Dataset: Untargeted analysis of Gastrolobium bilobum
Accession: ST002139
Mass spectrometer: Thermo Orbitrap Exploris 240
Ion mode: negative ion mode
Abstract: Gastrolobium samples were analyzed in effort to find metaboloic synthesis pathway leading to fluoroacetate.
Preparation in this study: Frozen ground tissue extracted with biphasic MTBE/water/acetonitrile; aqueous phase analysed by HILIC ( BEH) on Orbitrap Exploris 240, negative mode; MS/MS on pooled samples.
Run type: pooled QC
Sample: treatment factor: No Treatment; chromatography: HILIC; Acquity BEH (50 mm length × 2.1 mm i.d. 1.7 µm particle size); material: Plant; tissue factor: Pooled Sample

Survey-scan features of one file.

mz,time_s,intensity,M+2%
161.0455,164,4.8e4,-
326.8523,164,3.8e4,-
192.0595,164,2.9e4,-
388.8739,164,1.7e5,-
219.0147,164,3.8e4,-
100.9051,165,6.5e4,-
378.9184,165,2.9e4,-
464.8210,165,3.3e4,-
190.9235,165,3.0e4,-
100.9051,167,7.5e4,-
180.9683,167,3.1e4,-
68.9959,168,7.3e4,-
335.8912,168,3.2e4,-
68.9959,169,6.7e4,-
68.9958,170,8.2e4,-
144.9433,170,6.7e4,-
212.8817,170,3.2e4,-
100.9049,171,5.6e4,-
180.8620,171,4.6e4,-
190.9241,171,3.5e4,-
187.9417,171,3.3e4,-
408.8228,172,3.5e4,-
102.9488,172,1.5e5,-
178.8651,172,3.7e4,-
271.1663,172,3.7e4,-
256.9463,172,3.1e4,-
188.9330,172,1.4e5,-
256.9638,172,3.0e4,-
482.7890,173,5.3e4,-
126.9050,173,3.5e4,-
190.9236,173,3.7e4,-
324.8346,173,3.0e4,-
91.0238,173,2.9e4,-
134.0473,173,3.8e4,-
384.8456,173,3.0e4,-
336.8588,174,4.6e5,-
195.8945,174,3.6e4,-
187.8888,174,3.4e4,-
100.9049,174,6.4e4,-
227.0587,174,6.8e4,-
136.9837,174,5.6e4,-
394.8908,174,4.1e4,-
202.9609,175,2.9e4,-
306.9375,175,1.5e5,-
289.9367,175,1.3e5,-
96.9696,175,1.1e5,-
208.9770,175,6.3e4,-
232.9521,175,6.9e4,-
316.8012,175,4.3e4,-
102.9021,175,3.7e4,-
226.8012,175,3.5e4,-
389.8616,175,3.2e4,-
318.7983,175,3.0e4,-
150.9830,175,2.9e4,-
204.9566,175,2.2e5,-
228.9603,175,2.0e5,-
163.9288,175,8.6e4,-
308.8638,175,7.6e4,-
257.9556,175,7.1e4,-
335.8911,175,3.2e4,-
152.9785,176,2.5e5,-
344.9789,176,3.1e4,-
68.9959,176,8.2e4,-
184.9504,176,7.1e4,-
285.9085,176,6.4e4,-
100.9049,176,5.9e4,-
239.9030,176,4.5e4,-
232.9596,176,3.0e4,-
164.9284,176,3.0e4,-
235.9260,176,2.2e5,-
179.9812,176,4.6e4,-
205.9232,176,3.7e4,-
192.9330,176,3.4e4,-
210.9496,177,1.1e5,-
153.9000,177,1.0e5,-
225.8972,177,6.2e4,-
353.8488,177,6.0e4,-
128.9749,177,5.8e4,-
476.7761,177,4.6e4,-
154.9742,177,4.8e5,-
280.9383,177,7.8e4,-
328.8271,177,6.5e4,-
207.9311,177,4.2e4,-
326.8300,177,1.6e5,-
258.9593,177,4.6e4,-
298.8350,177,3.5e4,-
258.9513,178,1.0e5,-
212.8817,178,3.5e4,-
163.0248,178,7.3e4,-
334.8635,178,6.7e4,-
337.8610,178,5.4e4,-
132.9918,178,4.1e5,-
231.9553,178,5.7e4,-
145.9308,178,4.0e4,-
89.0244,178,4.5e5,-
197.8898,178,4.4e5,-
230.7663,178,6.6e4,-
184.9929,178,6.3e4,-
214.8799,179,9.9e4,-
227.0597,179,7.5e4,-
304.9139,179,4.2e4,-
229.8742,179,3.4e4,-
134.0472,179,3.2e4,-
168.8363,179,3.1e4,-
224.9087,179,1.3e5,-
216.8770,179,4.0e4,-
178.9043,179,3.7e4,-
384.8456,179,3.2e4,-
307.8560,179,7.3e4,-
93.0079,180,4.2e5,-
210.9836,180,5.2e4,-
342.8248,180,4.8e4,-
170.8333,180,4.3e4,-
91.0000,180,3.3e5,-
296.9815,180,1.9e5,-
271.1664,180,3.4e4,-
100.9049,180,4.6e4,-
410.8121,180,3.7e4,-
206.9792,180,3.3e4,-
386.8413,180,1.7e5,-
89.0244,181,4.7e5,-
183.9919,181,4.1e5,-
199.8868,181,1.6e5,-
166.9937,181,8.4e4,-
155.8970,181,3.7e4,-
146.9620,181,3.1e4,-
182.9802,181,8.1e4,-
168.8755,181,3.3e4,-
310.8579,181,3.1e4,-
126.8810,181,1.3e5,-
91.0244,181,4.8e4,-
346.9784,181,4.0e4,-
450.8434,181,3.0e4,-
75.0087,182,1.5e5,-
68.9959,182,1.1e5,-
210.8842,182,5.1e4,-
178.9575,182,4.1e4,-
404.8461,182,9.6e4,-
100.9049,182,4.4e4,-
242.8998,182,3.2e4,-
210.8977,182,3.2e4,-
185.8658,183,3.2e4,-
191.8552,183,4.1e4,-
168.8362,183,3.6e4,-
234.8324,183,3.8e4,-
394.8391,183,3.1e4,-
472.8335,183,1.2e5,-
226.8012,184,3.2e4,-
234.7615,185,6.4e4,-
163.9859,185,3.0e4,-
196.8943,185,7.6e4,-
112.9805,185,3.2e4,-
340.8357,186,6.8e4,-
376.8123,186,5.4e4,-
540.8212,186,4.8e4,-
226.9660,186,3.2e4,-
227.0553,186,8.8e4,-
264.8818,186,7.9e4,-
182.9797,187,6.6e4,-
227.0601,187,5.7e4,-
68.9959,188,1.1e5,-
114.9899,188,2.9e4,-
332.8694,189,6.9e4,-
93.0079,189,4.5e5,-
310.9310,189,9.4e4,-
408.8231,189,8.5e4,-
182.9780,190,6.5e4,-
524.8487,190,3.5e4,-
163.9858,190,2.9e4,-
88.0040,191,2.9e4,-
182.9803,191,5.0e4,-
100.9050,191,3.6e4,-
378.9182,191,5.3e4,-
462.8050,191,3.6e4,-
224.8034,191,5.7e4,-
68.9958,192,7.9e4,-
400.8566,192,4.4e4,-
161.0456,192,3.8e4,-
134.0473,192,3.3e4,-
238.8701,192,3.2e4,-
258.9159,192,4.0e5,-
230.7664,192,3.9e4,-
144.9918,193,4.0e4,-
182.9803,193,3.9e4,-
68.9958,194,8.7e4,-
256.9206,194,3.8e4,-
96.9696,194,9.2e4,-
113.9889,194,9.0e4,-
87.0087,195,1.0e5,-
324.9081,195,3.1e4,-
191.9463,195,3.1e4,-
326.9034,196,3.4e5,-
394.8907,196,2.5e5,-
462.8783,196,8.3e4,-
119.9470,196,6.6e4,-
148.9702,196,3.2e4,-
144.9433,197,3.8e4,-
162.8935,197,2.9e4,-
68.9958,197,8.9e4,-
386.8584,197,3.4e4,-
271.1664,197,3.6e4,-
182.9846,197,1.1e5,-
410.8645,198,4.0e4,-
342.8771,198,3.4e4,-
161.8846,198,3.1e4,-
276.0337,198,1.2e5,-
322.9139,198,4.1e4,-
530.8660,198,3.1e4,-
219.0147,198,3.0e4,-
227.0543,199,4.6e4,-
327.9061,199,3.2e4,-
324.9080,199,3.5e4,-
164.9570,199,9.0e4,-
318.8721,199,4.2e4,-
178.8152,199,3.1e4,-
191.0561,200,3.5e5,-
316.8746,200,8.0e4,-
384.8620,200,8.7e4,-
254.9264,200,5.8e4,-
142.9818,200,3.5e4,-
248.8872,200,7.4e4,-
232.9445,200,7.3e4,-
343.8935,200,7.0e4,-
240.8708,201,4.8e4,-
249.9346,201,2.9e4,-
93.0079,201,4.2e5,-
68.9957,201,9.0e4,-
452.8497,201,3.2e4,-
395.8937,201,3.4e4,-
100.9050,202,3.3e4,-
230.7663,202,3.1e4,-
275.9061,202,6.5e4,-
452.9228,202,4.6e4,-
161.0456,202,4.1e4,-
93.0206,203,1.6e5,-
411.8809,203,6.3e4,-
237.8712,203,4.5e4,-
280.9893,203,4.1e4,-
157.8719,204,7.5e4,-
264.9344,204,4.6e4,-
226.8012,204,3.9e4,-
184.9843,204,3.2e4,-
247.9600,204,9.1e4,-
401.8524,204,3.3e4,-
308.9161,204,3.1e4,-
174.0020,205,6.0e4,-
172.9579,205,4.3e4,-
259.0436,205,3.9e4,-
316.9479,205,2.0e5,-
332.9220,205,3.2e4,-
197.9632,205,4.2e5,-
101.9809,205,5.0e4,-
238.8701,205,4.6e4,-
128.8781,205,3.1e4,-
93.0079,206,3.9e5,-
384.9354,206,8.8e4,-
155.8742,206,1.3e5,-
112.9993,206,3.2e4,-
210.9312,206,5.0e4,-
218.9638,206,4.1e4,-
248.9605,206,3.4e5,-
265.9506,206,8.2e4,-
161.0456,206,4.9e4,-
93.0078,206,3.5e5,-
208.9346,206,6.3e4,-
181.9472,207,5.3e4,-
374.9066,207,4.5e4,-
238.9317,207,1.0e5,-
401.9255,207,4.7e4,-
162.8391,207,3.6e5,-
227.0566,207,6.9e4,-
170.9443,208,4.9e4,-
160.8420,208,3.4e5,-
93.0206,208,1.1e5,-
240.9288,208,3.8e4,-
234.8721,208,3.1e4,-
164.8361,208,1.3e5,-
333.9382,208,8.3e4,-
66.0098,208,6.9e4,-
191.8551,208,3.9e4,-
68.9957,208,9.0e4,-
306.9192,208,9.0e4,-
158.8467,208,4.1e4,-
200.9864,208,3.0e4,-
91.0245,209,4.4e4,-
93.0078,209,3.5e5,-
90.9987,209,1.4e5,-
235.9536,209,5.7e4,-
323.9093,209,5.0e4,-
148.9702,209,4.0e4,-
189.8579,209,2.1e5,-
102.9568,209,1.6e5,-
92.9279,210,6.0e4,-
210.9692,210,3.3e4,-
163.9858,210,3.0e4,-
172.8305,210,4.6e4,-
157.0118,210,4.0e4,-
116.9285,210,2.0e5,-
161.0456,210,3.7e4,-
350.9283,210,3.3e4,-
93.0079,211,3.3e5,-
255.9218,211,4.8e4,-
159.8938,211,2.9e4,-
100.9336,211,3.2e5,-
104.9539,211,5.9e4,-
144.9234,212,4.0e5,-
194.9058,212,9.6e4,-
170.8333,212,9.4e4,-
133.0142,212,8.6e4,-
168.8362,212,5.0e4,-
94.9250,212,3.8e4,-
396.8913,212,3.2e4,-
120.0316,212,1.8e5,-
99.9258,212,3.8e4,-
185.8657,212,3.0e4,-
116.9285,213,3.0e5,-
132.8678,213,2.7e5,-
120.0316,214,1.8e5,-
93.0206,214,1.7e5,-
161.0456,214,4.1e4,-
134.0472,214,4.1e4,-
116.9285,214,3.8e5,-
227.0581,214,6.9e4,-
129.9363,215,5.9e4,-
114.9340,215,3.0e4,-
147.9270,215,3.2e4,-
116.9285,216,4.1e5,-
330.8990,219,3.7e4,-
277.1843,219,3.6e4,-
257.8567,219,3.9e4,-
289.9019,220,2.9e4,-
68.9957,220,6.7e4,-
110.9338,220,3.4e4,-
187.8887,220,2.9e4,-
120.0316,221,2.9e4,-
98.9392,221,8.7e4,-
227.0597,221,5.8e4,-
93.0206,221,3.8e4,-
190.8591,222,3.0e4,-
160.9355,222,2.9e4,-
242.1762,223,3.2e4,-
68.9958,223,6.8e4,-
182.9002,223,3.0e4,-
